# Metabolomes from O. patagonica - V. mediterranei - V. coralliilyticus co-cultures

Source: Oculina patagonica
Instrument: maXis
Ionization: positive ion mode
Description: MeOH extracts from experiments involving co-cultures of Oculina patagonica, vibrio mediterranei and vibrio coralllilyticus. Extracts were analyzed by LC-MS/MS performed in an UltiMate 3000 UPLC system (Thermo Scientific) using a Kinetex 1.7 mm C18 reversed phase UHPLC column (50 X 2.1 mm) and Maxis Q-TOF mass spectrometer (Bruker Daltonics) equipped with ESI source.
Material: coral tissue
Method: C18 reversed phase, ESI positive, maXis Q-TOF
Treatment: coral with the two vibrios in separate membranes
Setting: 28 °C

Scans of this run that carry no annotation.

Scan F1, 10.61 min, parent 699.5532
strong (>30%): 315.1909 393.2411
medium (5-30%): 383.2520 191.1020 401.2896 394.2525 365.2043 392.6967 115.0753 316.1881 634.4864 223.0606 245.2212 109.0218 356.2407 316.2153 107.9651 343.2006 221.1165 406.1984 384.2497 175.0410 355.2277 124.1221 226.9445 266.9984 677.4359 229.1172

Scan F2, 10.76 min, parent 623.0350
strong (>30%): 540.0082 623.0308 477.9873 331.9520
medium (5-30%): 393.9711 621.4149 125.9936 476.0096 540.9973 558.0154 227.9951 413.9863 245.9539 146.9111 411.9779 351.9617 621.2168 558.0668 557.4631 392.9679 475.9837 257.0258 270.9247 354.9525 415.9829 254.9342 141.0057 289.9373

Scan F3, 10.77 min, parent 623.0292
strong (>30%): 623.0324 540.0128 621.4097 558.0107 541.0223 477.9883
medium (5-30%): 455.9813 415.9688 349.9654 475.9892 539.9288 519.9919 231.1424 393.9741 380.1892 186.9615 289.9368 209.9684 267.9430 208.9617 309.9540 310.1888 269.9402 331.9471 185.9469 620.4071 187.9608 306.9779

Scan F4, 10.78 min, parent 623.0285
strong (>30%): 540.0029 623.0366 477.9836 621.4039 558.0172
medium (5-30%): 477.9347 415.9802 455.9845 413.9648 289.9541 457.9843 331.9540 226.9128 414.9650 228.9876 280.2283 149.9565 354.9361 384.1230 541.0042 317.0136 329.9498 475.9938 117.9606 478.9704 395.9658 351.0001 134.0262

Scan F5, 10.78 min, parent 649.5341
strong (>30%): 221.1124 249.1519
medium (5-30%): 333.2383 361.2817 607.0463 291.1929 647.5472 123.0442 384.9515 222.1237 217.9331 154.9845 523.9857 646.5229 646.9246 133.9702 157.0475 483.2801 190.9139 611.0129 580.9883 368.2207 431.1417 385.2741 370.2367 647.4582 365.2180 372.2670

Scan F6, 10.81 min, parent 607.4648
strong (>30%): 365.2077 366.2085
medium (5-30%): 607.4673 367.2254 393.2482 605.5176 142.9409 305.2444 184.8807 139.9681 204.0628 282.2819 213.0749 588.8699 346.8820 605.3952 288.9619 286.9910 249.1413 521.2444 434.2206 605.3322 310.1085 455.2467 534.1793 585.4180 158.9672 369.3760

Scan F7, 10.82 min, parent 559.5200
strong (>30%): 428.2432 383.2859 162.9959 516.3138 349.0471 217.0367 516.1436 492.3624 173.0774 198.1325 287.1572 409.1795 209.8956 266.9238 175.0455 490.2849 557.5023 424.3790 495.1593 257.0389 473.9274 557.3684
medium (5-30%): 226.1104

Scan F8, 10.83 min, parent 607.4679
strong (>30%): 365.2044 366.2105
medium (5-30%): 367.2091 604.3856 364.8954 454.9854 605.5773 412.9828 306.2421 605.3397 350.0531 337.2745 368.3649
weak (<5%): 368.2307 368.2819 565.3561 525.0126 605.5388 543.3840 441.9557 175.9556 359.8190 385.1784 475.2169 566.2457 605.4098 414.1573 526.9980

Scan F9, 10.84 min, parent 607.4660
strong (>30%): 365.2047 366.2076
medium (5-30%): 605.5169 607.4581 500.9602 321.2207 455.2790 107.9605 171.9682 224.0065 365.1668 388.2688 119.9632 605.1865 217.1023 368.9950 391.3082 388.1032 335.2090 367.2165 491.4168 588.3617 238.8755 407.2505
weak (<5%): 569.0256 327.2289 366.1644 365.1288

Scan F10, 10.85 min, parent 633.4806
strong (>30%): 365.2101
medium (5-30%): 633.4753 366.2152 367.2244 368.2306 139.0691 249.0838 503.9404 412.2525 158.9639 277.0761 135.0027 631.4556 235.1290 393.2449 566.3840 544.7241 340.1563
weak (<5%): 289.1044 429.1522 280.0400 432.9926 547.4098 393.2286 177.0461 566.9634 418.9797 500.9836

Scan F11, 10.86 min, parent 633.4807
strong (>30%): 365.2078 633.4840
medium (5-30%): 366.2104 367.2141 500.9882 150.1096 192.0706 293.2020 331.2465 547.4301 321.2447 396.2092 137.9614 357.0660 438.2148 631.6006 288.9727 517.3262 227.9610 290.1085 500.3034 630.4344 365.1357 521.8137 326.9503 151.0030 631.4592 566.3140

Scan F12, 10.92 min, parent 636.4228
strong (>30%): 636.4177
medium (5-30%): 357.1201 456.2164 397.3375 327.9769 633.2501 538.3784 633.4356 386.2734 529.9843 634.1284 634.4085 634.4830 409.1993 215.1261 475.0216 393.2397 423.0270 396.2067 397.2477 567.2165 365.2161 565.3553 274.1050 422.0502 438.2305 420.2273 262.2511

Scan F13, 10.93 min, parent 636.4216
strong (>30%): 636.4279
medium (5-30%): 255.0474 350.2263 283.2566 199.0385 175.1535 365.2254 456.9622 634.4404 310.3147 553.4880 320.2124 385.2672 484.2158 222.9823 634.1551 453.2635 567.1896 634.4106 595.5119 628.6300

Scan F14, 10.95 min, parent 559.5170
strong (>30%): 559.5115
medium (5-30%): 497.9803 115.9631 216.9648 515.3200 287.1520 421.2264 292.1235 299.0083 422.9867 439.9598 557.4386 388.2719 284.9852 214.1597 255.1372 360.3235 167.0894 322.9715 457.3691 285.9728 447.9823 383.2207 391.2745 411.2451

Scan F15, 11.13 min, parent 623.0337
strong (>30%): 623.0383 540.0048 477.9840
medium (5-30%): 558.0099 393.9668 352.9404 287.9445 484.2986 347.9146 339.1422 620.3757 413.9803 351.9518 393.1873 456.2404 538.9568 372.9583 423.1215 475.9908 455.9878 289.9868 348.2054 167.9346 559.0189 541.0060 147.0029 331.9455 475.9335

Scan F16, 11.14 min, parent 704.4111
strong (>30%): 636.4166
medium (5-30%): 637.4253 323.1675 450.2252 167.1454 277.1614 569.3166 341.0154 357.0665 439.2397 627.5406 158.9989 173.0310 326.2729 638.4210 635.4208 117.9602 297.0021 700.5304 362.9185 184.0018 356.0719 408.2199 428.0696 702.3696 275.1318 635.3880 226.9494

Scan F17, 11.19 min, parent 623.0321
strong (>30%): 623.0345 540.0123 393.9749 539.9738 477.9889 621.4279
medium (5-30%): 558.0276 413.9839 475.9923 559.0179 351.9604 541.0391 331.9728 419.9937 475.9328 393.2495 137.0706 394.0066 514.4331 247.9370 352.9665 374.9345 333.2607 345.0063 383.3477 287.9738 269.9405 190.9756

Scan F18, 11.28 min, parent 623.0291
strong (>30%): 476.0011 539.9875 541.0260 558.0363 331.9598 621.4022 193.9933 245.0981 307.9574 413.9668 351.8973 477.9892 289.9315
medium (5-30%): 311.9447 421.9464 353.9573 245.9436 252.9292 621.3632 561.4285 184.9690 558.0044 274.9311 206.1051 291.9414 446.1006 244.9239 268.9311

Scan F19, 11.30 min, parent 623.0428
strong (>30%): 540.0056 456.0052 475.9977 541.0168 621.3867 289.9458 393.9845
medium (5-30%): 478.0289 351.9767 413.9567 373.9522 418.9854 558.0315 353.9481 477.7513 415.9915 540.8954 395.9704 478.0022 416.9742 261.1255 292.9140 228.9844 349.9494 477.9316 557.9813 246.9980 331.9628

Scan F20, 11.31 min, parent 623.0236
strong (>30%): 623.0288 477.9891 558.0063 539.9964
medium (5-30%): 333.9423 475.9872 216.9190 307.9499 117.9986 244.0302 290.9216 292.9187 478.0349 540.9987 351.9673 418.9796 282.9161 352.9728 289.1732 421.2672 559.0088 382.1716 281.0042 476.8239 619.3540 478.9879 619.0264 193.0397

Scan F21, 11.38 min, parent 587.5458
strong (>30%): 587.5418
medium (5-30%): 191.0147 216.9357 200.0263 455.2477 558.0193 330.2336 189.0046 545.2108 427.9835 288.0177 385.9771 187.0925 525.0037 335.0102
weak (<5%): 301.1796 451.2744 184.8827 585.0023

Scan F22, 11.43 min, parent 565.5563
strong (>30%): 282.2892 310.3148 327.3507
medium (5-30%): 309.3222 311.3091 311.3372 415.1246 299.2935 281.2932 563.2346 300.3211 413.2588 132.9609 562.3222 281.0403 267.0844 281.3217 299.3150 178.9697 480.9590 562.5220 562.4413 283.2961 449.2736 442.8130 328.3551 363.1671 429.1971

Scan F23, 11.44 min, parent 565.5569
strong (>30%): 282.2820 310.3084
medium (5-30%): 309.3248 311.2996 393.2383 327.3052 282.2254 227.9839 283.2776 286.9899 562.3136 310.3850 327.3387 281.3074 177.0127 328.3451 532.1755 156.9697 430.9893 432.2924 158.9650 310.3573 284.9226 496.9612 303.1652 477.0006 537.3360 299.3134

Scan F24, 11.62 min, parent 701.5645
strong (>30%): 701.5719 339.2839 385.2691 393.2326 636.3976 635.5087 636.4692 394.2351
medium (5-30%): 635.4643 158.9658 386.2670 226.9489 698.4856 381.1447 329.0426 225.0420 363.2740 200.8604 371.2448 160.1160 248.1754 421.2652 133.9664 271.0107 699.4456 698.9205 383.2457 497.0180

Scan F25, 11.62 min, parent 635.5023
strong (>30%): 393.2341 394.2375
medium (5-30%): 129.9853 401.1023 133.9680 173.0801 265.0150 140.9788 176.0715 310.3041 315.9463 377.3253 476.9694 569.1983 147.0038 270.9698 162.0466 400.9817 353.2519 366.1963 497.0166 379.2034 511.0252 496.9763 421.2686 396.2532 465.2087
weak (<5%): 633.1374

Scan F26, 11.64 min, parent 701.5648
strong (>30%): 393.2399 339.2878 635.4997 385.2715
medium (5-30%): 386.2722 636.4312 395.2648 340.2916 339.2218 636.5099 394.2260 699.4647 389.9582 698.4280 401.0055 642.4862 638.5223 372.2646 373.0406 635.5748 521.0173 530.0784 337.3044 512.9993 314.0459 699.6564 638.9902 364.3149

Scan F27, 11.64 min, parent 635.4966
strong (>30%): 393.2385
medium (5-30%): 394.2369 395.2534
weak (<5%): 438.2365 209.9856 393.3719 403.2737 396.2580 321.1431 115.9575 412.2525 148.9551 397.4436 420.2354 502.9915 229.1959

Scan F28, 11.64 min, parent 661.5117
strong (>30%): 393.2421 394.2436
medium (5-30%): 395.2500 173.9505 394.3268 165.0946 396.2852 173.0847 593.3812 460.2563 433.2144 162.0487 600.9286 331.2461 320.1120 392.1999 496.2893 601.4465 605.9721 407.1979 424.3015
weak (<5%): 374.2690 291.0261 303.2264 390.0350 639.1607 248.9912 497.1640

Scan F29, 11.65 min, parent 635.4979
strong (>30%): 393.2357
medium (5-30%): 394.2408 635.4926 395.2547
weak (<5%): 371.2526 393.3005

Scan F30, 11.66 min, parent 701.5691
strong (>30%): 701.5623 393.2362 635.4991 339.2885 385.2729 394.2401
medium (5-30%): 636.5009 386.2753 340.2857 395.2452 636.4231 121.1079 698.4445 372.2626 505.1654 137.1294 396.2522 699.4618 230.8231 680.7969
weak (<5%): 329.2091 635.0738 179.1592 238.0047 422.1871 553.9720 637.4111 237.2167

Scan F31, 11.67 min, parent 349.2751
strong (>30%): 179.1403 123.0779
medium (5-30%): 293.2096 331.2679 180.1438 294.2072 193.1580 289.2437 162.1320 181.1493 161.0833 97.1082
weak (<5%): 229.1979 124.0844 251.1821 125.0977 286.0328 187.0632 135.1168 207.1793 174.1007 124.0984 149.0943 110.0700 275.2222 221.1584 159.1216

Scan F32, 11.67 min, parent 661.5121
strong (>30%): 393.2379
medium (5-30%): 661.5168 394.2379 395.2524 396.2548
weak (<5%): 406.2060 313.2457

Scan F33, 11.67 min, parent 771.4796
strong (>30%): 635.5032 393.2415
medium (5-30%): 394.2452 636.4811 395.2522 184.9748 613.5167 637.4146 771.4715 706.4542 133.9825 395.3040 359.0181 427.3060 636.4317 548.3320 769.3244 306.2473 396.3208 246.0383 408.9885 514.9777 371.2457 685.4301 497.2607 709.9755 426.2267 662.0667

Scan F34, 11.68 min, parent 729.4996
strong (>30%): 393.2335 661.5038 662.5072
medium (5-30%): 394.2367 395.2581 662.4358 685.4293 663.5128 396.2498 727.9650 158.9630 705.4603 727.6111 140.1112 661.5900 151.1206 390.9668 216.9135 727.4963 663.4330 184.0707 317.1862 669.5659 369.6946 397.0345
weak (<5%): 284.9156 387.2710 726.3668

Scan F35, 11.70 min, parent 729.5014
strong (>30%): 393.2430 661.5092
medium (5-30%): 662.5170 395.2532 394.2529 662.4567 132.9927 396.2437 727.5650 603.4327 365.3039 549.0837 592.3286 216.9639 394.2112 226.9472 727.4377 242.1953 393.1774 663.4949 396.4563 635.4730 685.4727 252.9003 405.1696 511.1466 602.9214 592.3732

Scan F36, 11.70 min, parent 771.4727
strong (>30%): 393.2344 635.4924 395.2439
medium (5-30%): 394.2350 636.4973 339.2908 771.4726 344.2349 360.9177 427.1671 636.4191 705.0101 531.0170 637.3990 195.9989 243.9409 702.9865 163.0331 679.2980 767.3748 423.9735 593.1500 227.9769 661.4990 662.5241 158.9603 768.0588 634.4358

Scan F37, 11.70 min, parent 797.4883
strong (>30%): 393.2362 661.5205 394.2371 393.1963
medium (5-30%): 661.5886 795.3467 662.5123 447.0444 635.5264 736.4263 271.2542 673.0076 448.3479 795.4719 172.0353 644.2555 226.9388 486.2080 406.1909 677.4659 293.0583 175.0217 558.2761 170.9963 663.4897 386.9548 736.9866 204.9861

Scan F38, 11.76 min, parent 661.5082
strong (>30%): 393.2411
medium (5-30%): 661.4995 123.0332 158.9646 541.9652 241.1185 342.1775 377.2461 406.1665 420.2372 361.0406 450.2337 191.0320 386.0771 176.0760 257.9807 439.0395 457.0311 186.0782 654.5643 659.4108 604.4540 658.2100
weak (<5%): 456.1745 317.9012

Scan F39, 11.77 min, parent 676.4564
strong (>30%): 420.2115
medium (5-30%): 162.0213 676.4477 162.0009 176.0723 399.2344 615.4850 464.1681 243.0934 541.2991 610.0016 340.9948 162.9995 149.0494 247.0910 567.0003 422.2233 638.3835 144.1033 282.0269 400.2239 238.9722 185.0092 363.2888 453.0320 608.3064 497.0162 605.2263

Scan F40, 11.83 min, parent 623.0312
strong (>30%): 540.0103 623.0367 413.9833 558.0120 475.9954 477.9871 457.9955 621.4386 170.9717 331.9351
medium (5-30%): 254.9270 487.0104 287.1556 415.9609 541.0400 158.9702 269.9424 611.2889 322.9825 478.9606 620.3812 182.9634 557.9368 333.9348 393.9815 494.0160 244.9154 475.0128

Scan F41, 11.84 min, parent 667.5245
strong (>30%): 385.2688
medium (5-30%): 386.2762 363.2851 364.2827 622.0069 284.9550 363.1953 630.4407 190.9595 226.9575 478.9869 528.9862 598.1098 231.9713 202.1329 148.0098 200.9644 535.2184 573.4794 199.0009 453.2171 466.9826 149.0098 664.4407 665.4024 194.9599 575.3652 528.9348

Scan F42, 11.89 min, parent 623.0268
strong (>30%): 623.0312 540.0052
medium (5-30%): 620.3743 476.0088 230.9215 311.9488 107.9728 210.0663 413.9768 475.9825 557.9814 97.1033 416.9510 233.9841 268.0468 467.0935 619.4075 337.2709 341.2162 414.9790 269.9329 290.9359 125.9930 333.9458 412.0502 477.9817 479.0129 479.9707

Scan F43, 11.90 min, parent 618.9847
strong (>30%): 539.9999 540.9950 335.1939 141.9821 515.3359 160.9503 341.3282 484.1553 264.9908 326.9430 135.9871 187.0006 149.0201 403.2834 364.9922 558.0239 484.9855 280.9674 327.2417 394.0193 478.0146 512.9052 481.4243 347.1208 418.9693
medium (5-30%): 133.9819 617.3349 219.1157

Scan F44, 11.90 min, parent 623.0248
strong (>30%): 623.0275 540.0089 558.0244 413.9768
medium (5-30%): 147.0011 477.9879 393.9707 418.9899 135.9675 431.3169 262.1057 607.5231 557.0320 279.0181 405.0576 251.8999 602.0613 418.0349 207.9761 416.9764 420.9864 541.0002 128.9495 486.9811 217.0429 354.9442 619.3682 577.2781

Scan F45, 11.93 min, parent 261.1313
strong (>30%): 261.1353
medium (5-30%): 174.1220 179.1158 166.0694 177.1095 259.1156 163.1176 176.0763

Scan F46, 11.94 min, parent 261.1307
strong (>30%): 261.1331
medium (5-30%): 202.8726 133.9760 186.0545 207.0959 179.1052 239.8752
weak (<5%): 230.8683

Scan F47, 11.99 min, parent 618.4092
strong (>30%): 540.0093 618.4000 455.9907 415.9602 558.0045 298.8439
medium (5-30%): 230.9639 148.9812 201.0013 216.0607 227.9231 248.9982 379.2086 331.9497 119.9437 232.9791 274.9269 276.2475 292.0048 483.0104 451.2611 367.2419 373.9703 311.9688 357.8427 172.9867 255.9969 475.9882

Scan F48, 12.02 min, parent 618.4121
strong (>30%): 618.4118 476.0077 398.8132 615.5856 203.1337 399.1418 477.9619 115.0007 175.0927 415.9688 311.8541 351.9694 342.1479 458.0160 416.9801 575.9824 461.1019 393.9290 394.1692 418.9766 222.9740 276.9975 137.0117 329.2339 482.9808 540.0053 156.9771 534.9854

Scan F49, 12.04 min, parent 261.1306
strong (>30%): 261.1321
medium (5-30%): 118.0822 119.0845 243.1598 154.9840 116.9706
weak (<5%): 117.0460 241.1307 220.1699 191.1599 212.8619

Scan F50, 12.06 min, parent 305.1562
strong (>30%): 305.1557
medium (5-30%): 238.0690 302.3299

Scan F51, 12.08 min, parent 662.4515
strong (>30%): 396.2217 407.1969 118.9698 383.0285 593.3694 446.8970 173.0860 210.8833 148.0050 561.4604 268.9582 283.2655 379.1929 538.4525 596.4112 239.0609 397.1714 340.0425 319.9990
medium (5-30%): 597.0063 660.4213 436.1860 330.2356 605.3912 645.4990 396.2601 477.2779 405.0365
